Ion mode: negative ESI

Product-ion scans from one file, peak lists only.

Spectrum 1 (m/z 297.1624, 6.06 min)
62.9638 54
297.1628 100

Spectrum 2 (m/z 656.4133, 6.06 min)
115.0511 2
159.0774 3
172.1092 3
193.1347 4
228.1715 4
285.1931 4
309.1931 6
327.2038 25
341.2191 7
346.2502 7
364.2612 5
410.2412 6
428.2522 6
495.3562 4
610.4092 5
620.4034 100

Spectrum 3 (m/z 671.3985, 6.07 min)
61.9881 100
78.9589 10
152.9956 6
255.2328 9
279.2329 3
391.2254 5
409.2360 2
608.4040 2

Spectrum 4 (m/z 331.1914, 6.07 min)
331.1914 100

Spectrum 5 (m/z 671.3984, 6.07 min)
61.9880 100
78.9589 12
152.9958 7
255.2332 12
279.2332 4
391.2259 7
409.2360 3
608.4048 2

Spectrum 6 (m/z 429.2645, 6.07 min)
331.1915 100
429.2645 73

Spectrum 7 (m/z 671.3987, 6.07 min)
61.9880 100
78.9590 4
152.9959 6
255.2333 11
279.2331 4
391.2258 5
608.4039 4
671.4050 28

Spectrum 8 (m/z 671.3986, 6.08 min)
61.9881 100
255.2328 3
608.4028 4
671.3937 29

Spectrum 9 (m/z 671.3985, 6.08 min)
61.9880 100
608.4026 4
671.3992 29

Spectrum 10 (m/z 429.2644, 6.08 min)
208.0742 15
429.2641 100

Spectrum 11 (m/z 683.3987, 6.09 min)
61.9881 100
620.4036 4
683.3994 26

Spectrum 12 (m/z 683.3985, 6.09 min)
112.9856 8
295.2278 34
296.2311 6
331.1916 6
429.2645 5
452.2783 6
455.1712 8
457.1872 7
463.3066 7
476.2782 5
498.3550 12
501.1767 100
502.1801 29
503.1815 6
564.3308 67
565.3341 21
608.4031 37
609.4059 13
620.4028 23
621.4061 8
622.4182 5
644.3801 83
645.3831 30
646.3777 28
647.3804 9
654.4088 45
655.4119 17
656.3800 52
657.3831 20
658.3784 15
659.3757 5
666.4085 28
667.4116 11
668.4221 5
671.3986 13
683.3984 8

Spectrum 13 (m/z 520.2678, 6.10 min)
520.2678 100

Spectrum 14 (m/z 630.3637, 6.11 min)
630.3643 100

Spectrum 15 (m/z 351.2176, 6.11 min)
351.2177 100

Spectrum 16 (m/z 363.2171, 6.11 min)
363.2176 100

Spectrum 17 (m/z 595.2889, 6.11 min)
595.2889 100

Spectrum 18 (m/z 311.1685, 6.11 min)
89.0243 8
96.9600 3
112.9855 36
115.9206 5
116.9285 11
174.9561 20
239.0674 4
267.1965 6
271.2280 5
279.1635 7
291.2001 6
295.2277 100
296.2311 20
309.1740 3
309.2071 10
311.1686 28

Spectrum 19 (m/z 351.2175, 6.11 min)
351.2176 100

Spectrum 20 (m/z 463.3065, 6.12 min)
463.3067 100

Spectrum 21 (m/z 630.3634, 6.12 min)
341.2191 26
469.3395 15
594.3876 66
630.3680 100

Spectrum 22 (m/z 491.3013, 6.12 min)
491.3015 100

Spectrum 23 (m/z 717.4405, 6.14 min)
717.4406 100

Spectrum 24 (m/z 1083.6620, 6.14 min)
279.2329 64
504.3100 100
564.3309 92

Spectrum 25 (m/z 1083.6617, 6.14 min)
504.3083 100

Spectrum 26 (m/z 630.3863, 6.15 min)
630.3862 100

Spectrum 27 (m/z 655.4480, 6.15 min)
640.3928 26
655.4482 100

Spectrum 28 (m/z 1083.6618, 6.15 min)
504.3093 6
564.3307 100
565.3337 31
566.3363 6
1083.6619 5

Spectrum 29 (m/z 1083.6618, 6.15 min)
78.9589 21
279.2328 41
504.3099 100

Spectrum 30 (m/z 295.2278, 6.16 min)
295.2278 100

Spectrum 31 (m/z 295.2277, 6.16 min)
295.2278 100

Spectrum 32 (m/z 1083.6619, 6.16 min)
279.2325 51
504.3107 100
564.3311 98

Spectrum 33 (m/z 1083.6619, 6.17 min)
279.2331 68
504.3102 100
564.3312 85

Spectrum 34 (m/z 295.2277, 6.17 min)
277.2174 8
295.2281 100

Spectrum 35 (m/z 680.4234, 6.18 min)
680.4238 100

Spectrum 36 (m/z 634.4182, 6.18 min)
112.9855 2
295.2275 23
296.2309 4
323.2225 8
452.2782 7
501.1766 18
502.1800 5
504.3094 7
505.3136 2
564.3307 100
565.3339 30
566.3364 6
595.2888 4
622.4183 31
623.4216 11
624.4241 2
634.4182 3

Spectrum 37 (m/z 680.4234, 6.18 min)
210.1614 37
341.2192 100
509.3716 37
634.4185 68

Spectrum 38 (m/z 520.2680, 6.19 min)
78.9590 29
152.9959 100
279.2330 12
433.2361 68
520.2648 72

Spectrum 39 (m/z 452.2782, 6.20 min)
452.2780 100

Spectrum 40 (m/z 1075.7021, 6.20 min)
1075.7025 100
